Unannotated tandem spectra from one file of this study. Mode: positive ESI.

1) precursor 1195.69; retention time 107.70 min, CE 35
dominant (over 50%): 1177.95, 1175.45, 1132.41, 1129.76, 1124.77, 1113.50, 932.70. major (15 to 50%): 1181.14, 1178.75, 1102.63, 1032.10, 940.62, 924.32, 911.71, 847.43. minor (4 to 15%): 1128.15, 1119.72, 1082.65, 1045.96, 967.74, 958.80, 933.75, 913.48, 845.86, 806.20, 760.77, 690.41, 661.40, 576.66, 550.16, 523.28, 504.39. trace (up to 4%): 1007.51.

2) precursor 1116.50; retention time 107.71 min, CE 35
dominant (over 50%): 1103.55. major (15 to 50%): 1100.01, 1054.00, 964.54. minor (4 to 15%): 1102.86, 1100.93, 1098.94, 1096.50, 1052.61, 1046.72, 1045.74, 1043.86, 1004.70, 991.83, 984.89, 966.79, 959.59, 958.89, 953.20, 943.09, 932.49, 896.15, 878.58, 845.83, 844.96, 812.65, 779.54, 758.67, 664.46. trace (up to 4%): 1102.23, 1049.68, 1040.37, 954.79, 943.98, 933.60, 741.55.

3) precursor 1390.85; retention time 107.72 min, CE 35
dominant (over 50%): 1315.93, 1045.79. major (15 to 50%): 1375.31, 1374.64, 1325.85, 1321.48, 1314.91, 1311.95, 1266.03, 1257.39, 1251.06, 1225.08, 1224.33, 1202.64, 1201.75, 1120.48, 991.89, 951.76, 951.12, 932.64, 878.60, 845.64, 837.37, 836.63, 779.62, 758.64. minor (4 to 15%): 1277.44, 1253.14, 1177.47, 1165.73, 1111.11, 1103.73, 1102.84, 1046.79, 933.64, 664.58.

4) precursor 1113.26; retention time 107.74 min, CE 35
dominant (over 50%): 959.21. major (15 to 50%): 1090.70, 1049.74, 1046.83, 1045.74, 953.45, 951.53, 932.71, 878.72, 836.96, 758.67. minor (4 to 15%): 1097.99, 1096.89, 1092.57, 1068.28, 1066.11, 1050.48, 1048.14, 1035.77, 1031.61, 1000.57, 999.45, 998.42, 992.78, 991.71, 967.22, 966.51, 954.30, 952.55, 947.57, 933.80, 845.67, 780.69, 779.68, 664.52, 551.40.

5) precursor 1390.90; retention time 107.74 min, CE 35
dominant (over 50%): 1316.12, 1315.14, 1201.89, 1045.69, 951.29, 932.61. major (15 to 50%): 1374.29, 1326.28, 1323.06, 1321.30, 1312.65, 1311.52, 1275.15, 1267.09, 1265.81, 1250.79, 1225.03, 1224.30, 1215.55, 1202.78, 1168.00, 1165.61, 1121.58, 1120.60, 1111.77, 1111.04, 991.50, 952.35, 933.66, 878.54, 845.59, 836.85, 779.52, 758.53. minor (4 to 15%): 1301.62, 1046.96.

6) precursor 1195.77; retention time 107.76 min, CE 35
dominant (over 50%): 1179.14, 1178.22, 1110.64, 1070.53. major (15 to 50%): 1176.89, 1169.60, 1132.26, 1128.34, 1102.11, 1065.14, 1063.58, 1046.71, 1039.61, 968.55, 951.58, 830.03, 770.45, 641.30, 600.51, 391.30. minor (4 to 15%): 1184.22, 1152.54, 1117.26, 1106.75, 1018.40, 991.81, 950.46, 914.71, 898.73, 886.38, 860.60, 850.21, 846.07, 754.10, 714.78, 590.70.

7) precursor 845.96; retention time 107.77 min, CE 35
dominant (over 50%): 828.54, 827.58. major (15 to 50%): 829.56, 801.55, 661.64. minor (4 to 15%): 802.54, 783.03, 781.80, 780.73, 779.73, 774.93, 768.54, 767.57, 671.56, 662.56, 627.69, 590.40, 584.30, 573.64, 549.39. trace (up to 4%): 783.79, 771.63, 618.45, 566.42, 508.13, 489.39, 470.43, 452.24, 359.24.

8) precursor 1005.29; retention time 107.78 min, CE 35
dominant (over 50%): 990.33, 988.22, 986.65. major (15 to 50%): 1001.73, 960.49, 959.63, 944.18, 939.88, 932.82, 915.63, 890.39, 839.72, 820.33, 796.58, 786.41, 784.53, 762.22, 760.29, 758.78, 749.14, 731.58, 675.84, 648.67, 496.41. minor (4 to 15%): 970.94, 961.71, 926.66, 925.16, 893.43, 891.39, 817.18, 774.28, 755.73, 707.69, 588.58, 413.04.

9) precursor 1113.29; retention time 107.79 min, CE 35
dominant (over 50%): 959.29. major (15 to 50%): 1049.87, 1046.76, 1045.81, 953.86, 953.02, 952.02, 951.33, 932.69, 878.64, 845.59, 837.04, 779.59, 758.68, 664.50. minor (4 to 15%): 1097.40, 1096.66, 1090.75, 1068.06, 1049.12, 1047.83, 1035.95, 1000.50, 999.35, 998.60, 991.79, 973.42, 966.50, 960.74, 958.61, 947.87, 933.76, 837.97, 780.52, 601.65, 551.40.

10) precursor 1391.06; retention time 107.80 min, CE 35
dominant (over 50%): 1316.41, 1315.73, 1201.77, 1045.81, 951.88, 951.19, 932.72. major (15 to 50%): 1375.60, 1374.71, 1326.00, 1314.87, 1312.57, 1311.48, 1277.58, 1275.14, 1266.03, 1258.69, 1251.64, 1224.67, 1213.13, 1202.69, 1167.98, 1121.76, 1120.68, 1111.34, 1076.26, 1046.67, 991.57, 878.52, 845.60, 837.44, 836.74, 780.47, 779.47, 758.62, 664.48.

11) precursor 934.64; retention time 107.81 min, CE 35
dominant (over 50%): 918.96, 917.81, 916.56, 867.78, 780.27. major (15 to 50%): 923.74, 922.88, 921.94, 921.02, 915.56, 890.79, 889.83, 872.62, 869.57, 864.34, 861.17, 856.86, 854.81, 849.43, 847.69, 845.83, 803.57, 781.19, 762.77, 759.05, 725.62, 714.77. minor (4 to 15%): 925.90, 795.80, 760.73, 742.43, 738.17, 724.85, 682.51, 640.92, 475.34.

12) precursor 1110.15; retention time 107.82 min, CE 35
dominant (over 50%): 1046.93, 1045.96, 954.29. major (15 to 50%): 1092.84, 1065.03, 1050.00, 1049.27, 1047.70, 1032.71, 992.75, 991.74, 966.87, 959.04, 953.51, 952.58, 948.55, 947.72, 944.49, 932.65, 878.46, 845.61, 836.87, 829.64, 779.58, 758.53, 664.60. minor (4 to 15%): 1095.79, 1043.04, 968.81, 955.22, 933.66, 890.32, 780.61, 647.35, 601.69, 534.29.
